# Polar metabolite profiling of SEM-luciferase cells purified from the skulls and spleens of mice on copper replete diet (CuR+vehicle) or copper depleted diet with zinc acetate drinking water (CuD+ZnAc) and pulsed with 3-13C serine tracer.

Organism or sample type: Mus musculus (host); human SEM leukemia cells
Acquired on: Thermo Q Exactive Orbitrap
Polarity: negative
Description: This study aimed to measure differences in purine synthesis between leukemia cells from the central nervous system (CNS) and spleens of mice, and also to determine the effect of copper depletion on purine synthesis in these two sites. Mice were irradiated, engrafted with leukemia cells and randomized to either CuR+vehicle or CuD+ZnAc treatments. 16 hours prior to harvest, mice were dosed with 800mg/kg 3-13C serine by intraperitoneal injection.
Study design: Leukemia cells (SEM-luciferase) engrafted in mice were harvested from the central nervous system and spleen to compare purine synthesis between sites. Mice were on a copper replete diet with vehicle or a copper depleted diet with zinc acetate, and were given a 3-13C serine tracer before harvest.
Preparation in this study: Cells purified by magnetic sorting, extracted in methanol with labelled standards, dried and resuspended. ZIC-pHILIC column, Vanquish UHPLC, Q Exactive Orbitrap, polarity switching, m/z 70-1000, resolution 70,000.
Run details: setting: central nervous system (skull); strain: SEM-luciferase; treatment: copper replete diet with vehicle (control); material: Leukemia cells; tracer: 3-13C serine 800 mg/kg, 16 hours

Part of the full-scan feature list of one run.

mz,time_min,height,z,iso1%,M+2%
812.925,3.01,1.3e7,1,45,-
416.948,3.01,1.1e7,1,27,-
257.994,3.01,8.1e6,-,-,-
106.041,3.01,4.1e6,-,-,-
110.991,3.04,1.9e8,-,-,-
135.987,3.04,9.4e6,-,-,-
154.985,3.04,9.0e6,-,-,-
152.989,3.06,1.9e8,-,-,-
257.996,3.06,1.9e7,-,-,-
814.923,3.06,4.8e6,-,-,-
124.994,3.08,1.6e7,1,9,-
111.995,3.10,1.1e7,-,-,-
185.969,3.12,7.8e6,-,-,-
257.871,3.14,6.1e6,-,-,-
262.989,3.14,4.2e6,-,-,-
122.991,3.16,7.6e7,-,-,-
168.984,3.16,3.4e7,-,-,-
257.996,3.16,2.3e7,-,-,-
215.995,3.16,9.5e6,-,-,-
174.002,3.16,4.9e6,-,-,-
520.965,3.16,4.7e6,-,-,-
170.995,3.18,1.7e7,-,-,-
199.983,3.18,1.2e7,-,-,-
189.992,3.18,7.2e6,-,-,-
123.986,3.18,4.8e6,-,-,-
153.993,3.20,1.0e7,-,-,-
258.092,3.20,6.1e6,-,-,-
139.990,3.24,3.3e7,-,-,-
98.991,3.24,3.9e6,-,-,-
196.979,3.25,6.8e7,-,-,-
212.984,3.25,8.2e6,-,-,-
153.992,3.25,8.1e6,-,-,-
257.871,3.27,5.3e6,-,-,-
151.981,3.29,9.4e6,-,-,-
129.020,3.29,9.1e6,-,-,-
232.974,3.31,5.7e7,-,-,-
139.990,3.31,3.8e7,-,-,-
258.000,3.31,1.3e7,-,-,-
201.002,3.31,1.1e7,-,-,-
153.993,3.31,9.1e6,-,-,-
234.985,3.31,5.9e6,-,-,-
259.971,3.31,4.3e6,-,-,-
140.982,3.33,2.8e7,-,-,-
177.979,3.33,6.8e6,-,-,-
306.968,3.33,4.9e6,-,-,-
169.992,3.35,2.2e8,-,-,-
396.971,3.35,3.5e7,-,-,-
244.974,3.35,1.4e7,-,-,-
171.988,3.35,1.3e7,-,-,-
197.987,3.37,2.2e8,-,-,-
233.982,3.37,3.7e7,-,-,-
216.979,3.37,1.6e7,-,-,-
277.997,3.37,9.7e6,-,-,-
262.984,3.39,5.6e6,-,-,-
154.997,3.39,4.1e6,-,-,-
138.986,3.43,5.5e8,-,-,-
350.976,3.43,3.3e8,1,14,9
260.981,3.43,5.0e7,-,-,-
231.983,3.43,2.2e7,-,-,-
230.982,3.43,1.4e7,-,-,-
112.987,3.43,1.1e7,-,-,-
277.976,3.43,1.0e7,-,-,-
236.969,3.45,5.3e6,-,-,-
139.990,3.48,3.6e7,-,-,-
242.982,3.48,2.7e7,-,-,-
202.987,3.48,4.4e6,-,-,-
258.985,3.50,5.4e8,-,-,-
205.987,3.50,4.6e7,-,-,-
230.990,3.50,3.2e7,-,-,-
199.010,3.50,2.4e7,-,-,-
301.012,3.50,1.1e7,-,-,-
260.970,3.50,6.5e6,-,-,-
256.975,3.50,5.6e6,-,-,-
233.977,3.50,4.7e6,-,-,-
172.023,3.52,1.4e7,-,-,-
257.964,3.52,1.2e7,-,-,-
257.872,3.52,6.5e6,-,-,-
139.986,3.52,5.3e6,-,-,-
110.991,3.54,1.6e8,-,-,-
257.996,3.54,2.9e7,1,13,-
198.990,3.54,2.1e7,-,-,-
274.980,3.54,1.3e7,-,-,-
198.002,3.56,5.0e6,-,-,-
227.005,3.58,2.5e7,-,-,-
394.758,3.58,4.3e6,-,-,-
262.989,3.58,3.9e6,-,-,-
231.990,3.60,4.0e7,-,-,-
200.018,3.60,3.5e7,-,-,-
245.982,3.60,2.4e7,1,18,-
261.975,3.60,1.2e7,-,-,-
153.993,3.60,8.0e6,-,-,-
204.979,3.62,1.1e7,-,-,-
234.970,3.62,6.0e6,-,-,-
138.989,3.62,5.8e6,-,-,-
134.007,3.62,5.2e6,-,-,-
229.017,3.62,3.9e6,-,-,-
232.986,3.64,4.2e6,-,-,-
139.990,3.66,3.9e7,-,-,-
235.978,3.66,5.0e6,-,-,-
200.014,3.66,4.5e6,-,-,-
257.982,3.68,4.0e9,-,-,-
275.980,3.68,8.8e7,-,-,-
228.997,3.68,7.4e6,-,-,-
138.992,3.68,4.1e6,-,-,-
259.985,3.69,4.3e8,1,11,-
259.978,3.69,3.5e8,-,-,-
273.977,3.69,8.0e7,-,-,-
217.987,3.69,2.5e7,-,-,-
352.982,3.69,5.8e6,-,-,-
278.984,3.69,5.5e6,-,-,-
395.180,3.69,4.8e6,-,-,-
92.998,3.69,4.2e6,-,-,-
228.979,3.73,8.4e6,-,-,-
304.979,3.75,1.1e7,-,-,-
257.960,3.75,5.9e6,-,-,-
168.046,3.77,3.9e6,-,-,-
213.992,3.79,2.0e7,-,-,-
303.975,3.81,7.0e7,-,-,-
138.020,3.81,3.4e7,-,-,-
257.968,3.81,3.0e7,-,-,-
203.995,3.81,1.2e7,-,-,-
309.986,3.81,1.1e7,-,-,-
257.971,3.85,2.9e7,-,-,-
201.992,3.85,1.1e7,-,-,-
212.018,3.85,4.5e6,-,-,-
394.945,3.87,2.5e7,-,-,-
206.990,3.87,6.5e6,-,-,-
232.993,3.87,4.8e6,-,-,-
398.968,3.89,8.2e6,-,-,-
305.971,3.89,6.8e6,-,-,-
214.988,3.89,5.3e6,-,-,-
153.993,3.91,7.7e6,-,-,-
306.968,3.91,6.0e6,-,-,-
394.750,3.91,3.9e6,-,-,-
225.997,3.92,5.5e6,-,-,-
205.974,3.92,5.0e6,-,-,-
110.991,3.94,1.4e8,-,-,-
162.002,3.94,7.8e6,-,-,-
207.983,3.94,5.7e6,-,-,-
257.868,3.94,5.5e6,-,-,-
154.996,3.94,4.4e6,-,-,-
229.987,3.96,2.3e8,-,-,-
139.990,3.96,3.8e7,-,-,-
261.982,3.96,3.1e7,-,-,-
188.984,3.96,5.3e6,-,-,-
262.989,3.96,5.1e6,-,-,-
277.990,3.98,4.6e6,-,-,-
394.988,4.00,1.4e7,-,-,-
398.957,4.06,6.7e6,-,-,-
174.984,4.08,6.7e6,-,-,-
397.965,4.10,4.8e7,-,-,-
151.981,4.10,9.7e6,-,-,-
261.996,4.10,6.0e6,-,-,-
226.010,4.10,4.3e6,-,-,-
394.966,4.12,3.3e9,-,-,-
306.986,4.12,7.3e8,-,-,-
276.989,4.12,4.4e7,-,-,-
155.993,4.12,2.6e7,-,-,-
123.999,4.12,1.2e7,-,-,-
394.760,4.12,4.2e6,-,-,-
175.010,4.13,7.5e6,-,-,-
795.941,4.13,6.3e6,-,-,-
168.046,4.13,4.0e6,-,-,-
232.986,4.13,3.9e6,-,-,-
396.971,4.15,4.5e7,-,-,-
394.940,4.15,2.5e7,-,-,-
308.991,4.15,1.1e7,-,-,-
153.992,4.15,7.7e6,-,-,-
197.978,4.17,9.1e6,-,-,-
153.997,4.19,5.4e8,-,-,-
396.962,4.19,2.8e8,-,-,-
308.982,4.19,6.8e7,-,-,-
138.020,4.19,3.2e7,-,-,-
124.994,4.19,1.2e7,-,-,-
790.971,4.19,6.1e6,-,-,-
307.990,4.21,9.7e7,-,-,-
395.001,4.21,8.0e6,-,-,-
201.021,4.21,5.5e6,-,-,-
258.094,4.23,6.8e6,-,-,-
395.178,4.23,5.0e6,-,-,-
154.997,4.23,4.7e6,-,-,-
260.993,4.25,3.5e7,-,-,-
197.481,4.25,9.8e6,-,-,-
98.743,4.25,6.1e6,-,-,-
87.997,4.27,1.0e7,-,-,-
277.990,4.27,4.1e6,-,-,-
791.002,4.29,7.4e6,-,-,-
321.986,4.29,5.7e6,-,-,-
394.925,4.29,4.9e6,-,-,-
87.995,4.31,5.6e6,-,-,-
790.943,4.33,9.4e8,1,33,22
395.970,4.33,5.5e8,-,-,-
87.885,4.33,3.4e7,-,-,-
87.884,4.33,2.4e7,-,-,-
394.932,4.33,9.0e6,-,-,-
139.990,4.35,3.6e7,-,-,-
153.993,4.35,8.2e6,-,-,-
395.001,4.36,7.5e6,-,-,-
110.991,4.38,1.3e8,1,7,-
171.015,4.38,8.4e6,-,-,-
